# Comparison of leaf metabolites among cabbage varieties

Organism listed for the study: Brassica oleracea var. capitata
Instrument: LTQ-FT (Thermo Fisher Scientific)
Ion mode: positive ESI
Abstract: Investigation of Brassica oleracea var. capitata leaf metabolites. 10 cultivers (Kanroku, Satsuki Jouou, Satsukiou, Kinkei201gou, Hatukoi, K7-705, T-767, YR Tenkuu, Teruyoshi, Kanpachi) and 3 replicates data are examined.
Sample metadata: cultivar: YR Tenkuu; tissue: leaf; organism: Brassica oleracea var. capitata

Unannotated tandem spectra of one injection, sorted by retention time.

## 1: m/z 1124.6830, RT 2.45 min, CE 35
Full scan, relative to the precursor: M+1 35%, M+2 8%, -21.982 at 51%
994.625 7
995.630 5
1065.664 100
1066.621 78
1105.690 22
1106.629 20

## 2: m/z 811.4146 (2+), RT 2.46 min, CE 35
666.511 10
679.712 9
680.467 43
722.819 14
736.902 100
737.957 4
788.366 13
789.054 7
793.282 7
793.969 5
1066.592 7
1164.536 8
1165.603 13
1222.521 5

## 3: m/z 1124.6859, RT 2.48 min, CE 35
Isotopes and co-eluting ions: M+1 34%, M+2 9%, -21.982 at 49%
994.586 6
995.611 7
1065.646 68
1066.619 100
1096.593 4
1105.660 16
1106.620 26

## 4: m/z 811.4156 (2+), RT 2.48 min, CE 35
665.881 7
666.541 7
679.749 21
680.532 37
722.407 7
723.072 8
727.752 5
736.642 100
737.531 21
788.193 19
789.131 6
793.663 8
1065.486 9
1066.518 6
1164.562 16
1165.625 12
1221.578 6
1222.625 5

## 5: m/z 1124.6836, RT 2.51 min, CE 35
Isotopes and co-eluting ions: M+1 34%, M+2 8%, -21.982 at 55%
995.674 9
1038.687 5
1065.828 60
1066.682 100
1105.613 10
1106.614 26

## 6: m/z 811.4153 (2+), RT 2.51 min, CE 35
666.466 7
680.088 48
681.006 9
722.284 5
723.128 10
727.709 4
736.610 100
737.472 19
787.849 7
788.563 15
793.245 6
801.705 4
994.435 4
1065.445 7
1164.522 12
1165.535 11
1221.678 5
1222.669 5

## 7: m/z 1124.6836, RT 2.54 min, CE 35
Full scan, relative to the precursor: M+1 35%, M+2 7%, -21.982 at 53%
994.513 5
995.636 7
1065.624 62
1066.614 100
1105.637 15
1106.633 26

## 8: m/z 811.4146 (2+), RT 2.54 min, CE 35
666.127 14
680.104 48
681.052 6
722.380 6
723.104 8
727.695 4
736.573 100
737.410 13
787.861 11
788.552 10
793.230 6
801.680 4
1065.457 8
1164.538 16
1165.550 9
1221.579 6
1222.542 5

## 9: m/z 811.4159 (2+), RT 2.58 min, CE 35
666.101 12
679.863 29
680.564 27
722.662 13
728.067 4
736.585 100
737.429 16
788.153 19
793.155 7
794.027 5
801.771 4
994.432 5
1065.484 7
1066.447 5
1164.506 16
1165.568 11
1221.610 6
1222.591 5

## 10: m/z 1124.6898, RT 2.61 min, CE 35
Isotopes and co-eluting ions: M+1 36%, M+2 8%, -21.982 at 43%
995.692 8
1038.725 4
1065.710 24
1066.632 100
1106.705 27

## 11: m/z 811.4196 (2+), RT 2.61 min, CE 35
666.161 19
680.106 73
681.030 16
722.372 8
723.085 10
727.796 7
736.311 64
737.036 100
788.137 23
793.376 7
801.801 8
994.458 6
1065.453 8
1066.474 7
1164.594 19
1165.536 18
1221.549 9
1222.580 9

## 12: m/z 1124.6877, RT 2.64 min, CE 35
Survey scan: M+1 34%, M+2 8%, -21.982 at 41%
994.589 6
995.633 7
1065.689 78
1066.638 100
1105.660 17
1106.633 27

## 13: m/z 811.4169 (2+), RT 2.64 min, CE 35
666.153 13
679.855 27
680.552 24
722.699 13
728.049 5
736.601 100
737.479 13
787.893 9
788.563 10
793.231 6
801.742 5
1065.522 8
1164.541 15
1165.627 9
1221.587 6
1222.598 4

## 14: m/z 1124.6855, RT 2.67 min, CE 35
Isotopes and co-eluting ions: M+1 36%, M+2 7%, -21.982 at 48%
994.658 6
995.636 5
1065.663 75
1066.641 100
1096.733 4
1105.759 18
1106.692 23

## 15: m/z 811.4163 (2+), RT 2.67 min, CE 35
666.098 13
679.811 35
680.508 53
722.773 19
727.738 5
736.354 57
737.043 100
788.181 24
793.167 10
793.868 6
801.774 6
1065.495 10
1066.545 7
1164.502 20
1165.514 18
1166.605 6
1221.523 7
1222.576 8

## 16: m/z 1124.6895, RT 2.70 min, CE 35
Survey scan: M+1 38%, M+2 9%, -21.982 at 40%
995.591 8
1065.640 22
1066.646 100
1096.641 5
1105.762 5
1106.749 23

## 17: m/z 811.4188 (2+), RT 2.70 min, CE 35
665.748 6
666.565 9
680.080 48
680.936 7
722.343 9
723.003 8
727.788 4
736.609 100
737.466 17
788.081 21
789.005 5
793.214 7
802.092 4
1065.517 8
1066.488 5
1164.591 19
1165.559 10
1221.588 7

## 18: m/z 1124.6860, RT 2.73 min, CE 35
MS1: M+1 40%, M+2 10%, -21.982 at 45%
994.608 8
995.677 8
1065.664 100
1066.640 100
1096.713 4
1105.645 23
1106.616 27

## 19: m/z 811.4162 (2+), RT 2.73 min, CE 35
666.152 19
679.817 46
680.515 49
722.648 18
736.389 100
737.052 89
788.086 30
788.988 7
793.184 11
793.896 6
801.682 9
994.444 6
1065.520 12
1066.542 7
1164.574 29
1165.546 16
1221.589 11
1222.579 7

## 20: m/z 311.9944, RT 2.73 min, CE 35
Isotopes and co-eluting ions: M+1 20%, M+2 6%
177.124 6
203.957 19
206.014 9
210.134 7
211.062 6
246.077 53
247.074 16
248.072 28
269.903 46
283.020 11
283.982 100

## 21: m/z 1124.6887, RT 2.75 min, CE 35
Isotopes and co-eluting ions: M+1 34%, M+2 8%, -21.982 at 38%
995.687 6
1065.791 15
1066.627 100
1106.016 5
1106.622 24

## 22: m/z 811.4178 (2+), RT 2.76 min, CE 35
666.120 12
680.127 51
681.009 13
722.792 15
727.819 6
736.665 100
737.479 25
787.760 8
788.612 17
793.131 6
794.102 4
1065.460 6
1066.459 5
1164.545 13
1165.525 13
1166.538 4
1221.517 6
1222.563 5

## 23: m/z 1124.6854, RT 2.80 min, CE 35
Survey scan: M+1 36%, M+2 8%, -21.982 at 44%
994.560 5
995.535 6
1065.622 51
1066.630 100
1105.641 13
1106.656 25

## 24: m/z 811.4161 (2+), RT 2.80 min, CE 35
666.156 14
680.108 56
681.032 8
722.642 13
727.769 5
736.593 100
737.427 16
788.097 18
793.217 8
794.064 4
801.667 6
994.487 5
1065.458 7
1066.458 5
1164.527 17
1165.555 11
1221.583 7
1222.654 5

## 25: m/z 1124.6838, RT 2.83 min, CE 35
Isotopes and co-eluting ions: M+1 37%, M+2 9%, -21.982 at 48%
994.503 6
995.666 7
1038.677 5
1065.618 84
1066.629 100
1105.653 18
1106.626 27

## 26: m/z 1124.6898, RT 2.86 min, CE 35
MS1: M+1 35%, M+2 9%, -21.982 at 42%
994.620 4
995.695 6
1065.644 47
1066.637 100
1105.757 12
1106.645 24

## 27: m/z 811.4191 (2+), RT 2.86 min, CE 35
666.175 12
680.142 46
680.997 11
722.622 7
723.487 7
736.684 100
737.449 20
788.244 16
788.932 5
793.266 7
794.055 5
1065.524 6
1066.504 4
1164.563 11
1165.559 13
1221.608 6
1222.551 6

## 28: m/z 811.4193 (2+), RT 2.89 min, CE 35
666.500 15
680.180 49
681.036 14
722.774 9
723.580 5
728.104 5
736.694 100
737.562 31
788.304 15
788.931 6
793.949 7
1066.541 6
1164.572 9
1165.563 16
1166.637 6
1221.669 4
1222.645 5

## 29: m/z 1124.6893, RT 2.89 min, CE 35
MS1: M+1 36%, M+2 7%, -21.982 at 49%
994.510 5
995.561 7
1065.643 71
1066.617 100
1096.592 4
1105.648 16
1106.626 23

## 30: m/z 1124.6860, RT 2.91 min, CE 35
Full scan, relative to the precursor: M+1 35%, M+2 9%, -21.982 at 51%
994.545 5
995.630 8
1038.646 5
1065.671 68
1066.613 100
1105.663 15
1106.643 25

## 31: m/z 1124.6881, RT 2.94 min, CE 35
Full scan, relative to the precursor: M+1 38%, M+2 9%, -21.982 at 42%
995.714 6
1065.770 32
1066.664 100
1105.858 6
1106.669 26

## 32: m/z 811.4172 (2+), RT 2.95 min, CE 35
665.822 11
666.600 9
680.100 69
681.028 14
722.656 19
727.797 5
736.348 72
737.023 100
787.843 14
788.555 14
793.141 11
793.947 8
802.140 5
1065.470 10
1164.528 23
1165.566 18
1221.572 9
1222.557 6

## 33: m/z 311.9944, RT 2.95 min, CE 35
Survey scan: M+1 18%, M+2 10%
177.106 5
203.939 17
206.058 9
210.172 6
246.005 53
246.994 9
248.044 26
269.961 51
283.956 100

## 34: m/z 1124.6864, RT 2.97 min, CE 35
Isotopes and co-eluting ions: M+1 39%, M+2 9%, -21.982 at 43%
994.597 7
995.594 7
1038.586 5
1065.649 78
1066.617 100
1105.695 17
1106.671 28

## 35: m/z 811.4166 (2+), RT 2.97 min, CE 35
666.183 12
680.154 50
680.807 14
722.777 12
728.060 5
736.662 100
737.460 30
788.224 22
789.055 8
793.750 8
994.440 5
1065.416 5
1066.534 7
1164.537 12
1165.522 16
1221.480 7
1222.503 7

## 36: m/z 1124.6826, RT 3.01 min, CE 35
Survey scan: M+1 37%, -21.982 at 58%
994.556 6
995.530 7
1065.652 79
1066.616 100
1105.590 18
1106.633 26

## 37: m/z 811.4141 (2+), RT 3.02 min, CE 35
666.033 11
679.828 26
680.484 28
722.631 12
728.212 4
736.602 100
737.503 12
788.117 18
793.112 6
994.491 4
1065.467 6
1164.525 16
1165.581 10
1221.561 6
1222.584 4

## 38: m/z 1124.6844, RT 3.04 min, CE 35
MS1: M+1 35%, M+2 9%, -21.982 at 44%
994.508 7
995.512 6
1065.622 89
1066.607 100
1105.630 19
1106.605 26

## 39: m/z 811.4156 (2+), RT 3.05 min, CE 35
665.938 8
666.552 8
679.840 24
680.535 33
722.708 11
727.846 5
736.625 100
737.375 16
788.109 15
788.973 5
793.595 9
801.774 5
1065.515 6
1066.544 6
1164.544 14
1165.573 12
1221.562 5
1222.571 6

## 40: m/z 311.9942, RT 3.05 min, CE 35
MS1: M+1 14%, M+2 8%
177.066 5
204.019 16
205.955 8
210.095 4
211.190 5
246.025 57
247.046 10
248.055 25
270.023 52
283.126 7
283.991 100

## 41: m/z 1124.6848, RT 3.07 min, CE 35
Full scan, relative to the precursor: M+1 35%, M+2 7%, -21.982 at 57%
994.642 7
995.672 6
1038.699 4
1065.725 96
1066.629 100
1105.699 23
1106.639 25

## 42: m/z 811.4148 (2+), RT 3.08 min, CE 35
666.491 12
679.880 23
680.491 38
722.713 13
736.634 100
737.447 32
788.265 23
789.010 7
792.999 5
794.025 6
801.700 5
1065.493 6
1066.356 6
1164.555 15
1165.531 15
1166.625 6
1221.598 7

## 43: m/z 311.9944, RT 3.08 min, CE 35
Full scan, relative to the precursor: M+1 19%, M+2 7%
177.139 5
204.014 19
206.097 8
210.111 5
211.113 7
246.025 61
247.099 11
248.063 27
249.192 5
270.000 55
283.181 11
284.068 100

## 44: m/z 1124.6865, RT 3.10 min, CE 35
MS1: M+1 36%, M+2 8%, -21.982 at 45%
994.608 6
995.582 6
1038.673 4
1065.679 93
1066.629 100
1095.631 4
1096.642 4
1105.641 19
1106.630 26

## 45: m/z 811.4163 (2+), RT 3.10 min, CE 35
665.802 7
666.486 8
680.102 55
681.091 12
722.365 5
723.062 12
727.874 6
736.605 100
737.459 24
788.149 21
793.273 9
801.789 5
1065.474 7
1066.549 4
1164.506 14
1165.507 14
1221.594 5
1222.606 7

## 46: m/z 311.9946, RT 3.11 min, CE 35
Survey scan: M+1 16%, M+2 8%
177.108 5
203.982 20
205.940 12
210.128 6
211.181 6
245.978 60
247.076 12
248.153 31
269.968 54
283.146 13
284.055 100

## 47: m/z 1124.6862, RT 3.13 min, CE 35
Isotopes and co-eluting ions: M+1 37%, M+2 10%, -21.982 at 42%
995.695 8
1038.728 4
1065.733 39
1066.661 100
1105.777 8
1106.664 26

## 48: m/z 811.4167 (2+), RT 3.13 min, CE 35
666.090 11
679.934 32
680.572 35
722.714 13
723.460 6
727.809 5
736.691 100
737.531 34
788.271 19
789.128 6
793.495 13
801.632 5
1065.487 6
1066.574 6
1164.585 13
1165.627 19
1166.629 6
1222.534 8

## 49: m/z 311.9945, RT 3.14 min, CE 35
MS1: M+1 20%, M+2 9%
177.027 6
204.033 19
205.991 10
210.092 6
211.056 7
245.146 4
246.097 64
247.094 15
248.053 32
249.093 4
269.142 6
269.967 57
283.015 12
284.088 100

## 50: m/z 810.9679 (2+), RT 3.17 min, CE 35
665.804 8
666.438 8
679.826 27
680.496 24
722.576 13
727.601 6
736.559 100
737.406 12
787.801 9
788.636 5
793.112 7
793.885 4
1065.481 8
1066.444 4
1164.483 16
1165.520 9
1221.582 8
1222.552 4

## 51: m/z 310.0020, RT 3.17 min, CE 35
177.011 8
202.001 11
204.078 18
208.168 4
209.118 6
244.048 30
245.285 12
246.101 57
247.165 9
267.966 58
281.267 7
281.974 100

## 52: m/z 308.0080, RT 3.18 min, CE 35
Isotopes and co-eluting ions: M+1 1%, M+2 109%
174.988 10
202.031 30
208.097 8
209.129 8
244.069 86
245.173 12
266.022 50
279.994 100

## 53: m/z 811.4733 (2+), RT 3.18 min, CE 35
666.222 11
667.028 6
679.730 12
680.334 29
681.085 14
722.791 13
728.234 4
736.328 11
737.030 100
788.475 20
793.622 6
1065.523 6
1066.550 5
1164.663 10
1165.564 14
1166.658 6
1222.616 9

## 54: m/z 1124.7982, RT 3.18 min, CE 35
995.555 8
1065.986 20
1066.617 100
1067.762 9
1106.613 30

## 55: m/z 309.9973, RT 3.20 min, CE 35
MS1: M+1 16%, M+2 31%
177.043 7
202.052 10
204.034 19
208.066 4
209.087 6
244.105 29
245.159 8
246.089 55
247.041 9
267.956 51
281.985 100

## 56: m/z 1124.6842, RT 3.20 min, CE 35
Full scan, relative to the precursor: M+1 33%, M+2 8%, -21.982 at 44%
994.570 7
995.612 7
1065.626 87
1066.609 100
1105.613 19
1106.625 25

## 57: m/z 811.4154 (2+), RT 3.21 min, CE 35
666.226 16
666.882 6
680.262 59
680.984 11
723.066 13
727.565 5
728.437 8
736.728 100
737.426 44
788.487 21
793.752 12
801.906 4
1066.595 7
1164.678 8
1165.503 15
1166.606 6
1222.549 9

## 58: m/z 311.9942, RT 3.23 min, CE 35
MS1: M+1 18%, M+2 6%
177.085 7
203.979 15
206.139 12
210.051 4
211.162 5
246.080 52
247.176 11
248.055 28
269.954 53
284.002 100

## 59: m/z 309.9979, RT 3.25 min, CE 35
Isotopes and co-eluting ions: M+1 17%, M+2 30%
177.023 4
202.003 9
204.073 16
208.032 5
209.039 6
244.071 30
245.206 8
246.089 57
247.079 8
267.931 56
281.983 100

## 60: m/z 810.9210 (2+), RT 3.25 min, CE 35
665.820 8
666.607 5
679.885 29
680.593 22
722.647 12
727.754 5
736.562 100
737.514 11
788.043 17
792.816 4
793.578 7
994.356 5
1065.543 9
1164.580 15
1165.558 8
1221.495 6
1222.583 6

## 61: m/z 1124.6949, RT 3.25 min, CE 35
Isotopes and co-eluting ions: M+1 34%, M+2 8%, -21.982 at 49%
995.586 6
1038.646 5
1065.619 51
1066.630 100
1105.632 12
1106.610 27

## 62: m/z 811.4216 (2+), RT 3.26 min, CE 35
666.124 14
680.126 47
680.980 10
722.717 12
736.652 100
737.425 22
788.191 16
788.970 4
793.184 5
794.020 5
1065.524 7
1066.502 6
1164.543 14
1165.552 10
1166.657 5
1221.529 6
1222.580 5

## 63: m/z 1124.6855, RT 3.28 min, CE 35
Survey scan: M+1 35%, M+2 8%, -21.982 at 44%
994.551 5
995.601 6
1065.655 48
1066.602 100
1105.662 12
1106.586 26

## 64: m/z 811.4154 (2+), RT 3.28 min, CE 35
666.089 11
680.059 46
680.987 10
722.271 5
723.024 10
728.094 5
736.573 100
737.450 18
788.140 17
793.095 7
794.032 5
801.681 5
1065.527 6
1164.559 14
1165.599 10
1221.560 6
1222.572 5

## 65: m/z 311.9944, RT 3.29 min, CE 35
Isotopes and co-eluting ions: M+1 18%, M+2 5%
177.100 7
203.922 17
205.999 8
210.068 4
211.159 5
246.047 55
247.097 12
248.065 29
269.920 54
283.111 9
284.084 100

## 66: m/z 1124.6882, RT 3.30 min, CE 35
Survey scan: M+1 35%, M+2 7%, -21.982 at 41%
994.626 8
995.641 7
1065.653 92
1066.651 100
1096.700 4
1105.685 21
1106.695 27

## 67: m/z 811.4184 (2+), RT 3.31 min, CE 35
666.075 11
680.072 46
680.964 7
722.651 11
736.586 100
737.460 17
788.138 18
793.637 7
801.755 5
1065.528 7
1164.583 16
1165.607 11
1221.531 7
1222.620 5

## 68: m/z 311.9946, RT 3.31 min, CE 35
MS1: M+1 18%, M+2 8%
176.998 5
204.108 17
206.067 11
210.074 7
211.067 8
245.246 4
246.063 60
247.039 14
248.022 27
269.882 60
283.216 14
284.121 100

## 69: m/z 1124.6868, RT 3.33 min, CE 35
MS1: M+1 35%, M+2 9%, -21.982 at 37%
994.591 8
995.569 6
1065.664 100
1066.622 86
1105.676 22
1106.646 23

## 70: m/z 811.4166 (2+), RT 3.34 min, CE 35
666.219 16
680.009 23
680.624 49
722.765 14
723.562 7
728.068 8
736.583 39
737.219 100
788.425 24
793.544 10
994.391 6
1065.455 5
1066.485 10
1164.519 11
1165.500 18
1166.577 7
1222.572 10

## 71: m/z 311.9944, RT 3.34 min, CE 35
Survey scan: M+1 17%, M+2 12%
177.016 5
203.942 20
205.943 12
210.114 5
211.074 6
246.051 54
247.081 13
248.066 32
249.131 5
269.974 50
284.031 100

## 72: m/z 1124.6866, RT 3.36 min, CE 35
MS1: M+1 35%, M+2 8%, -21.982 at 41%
994.571 5
995.582 6
1065.665 56
1066.598 100
1096.719 4
1105.668 14
1106.635 25

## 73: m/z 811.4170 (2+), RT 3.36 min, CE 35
665.859 8
666.520 6
680.080 48
680.998 9
722.626 13
727.742 4
736.577 100
737.442 15
787.870 9
788.536 13
793.165 8
793.992 5
1065.453 8
1066.470 5
1164.525 17
1165.554 11
1221.559 7
1222.605 5

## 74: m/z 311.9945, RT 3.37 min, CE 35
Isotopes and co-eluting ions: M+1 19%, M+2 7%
177.045 4
204.005 19
206.142 6
208.168 4
210.065 5
211.078 5
246.021 63
247.082 11
248.023 30
249.037 6
269.896 51
283.917 100
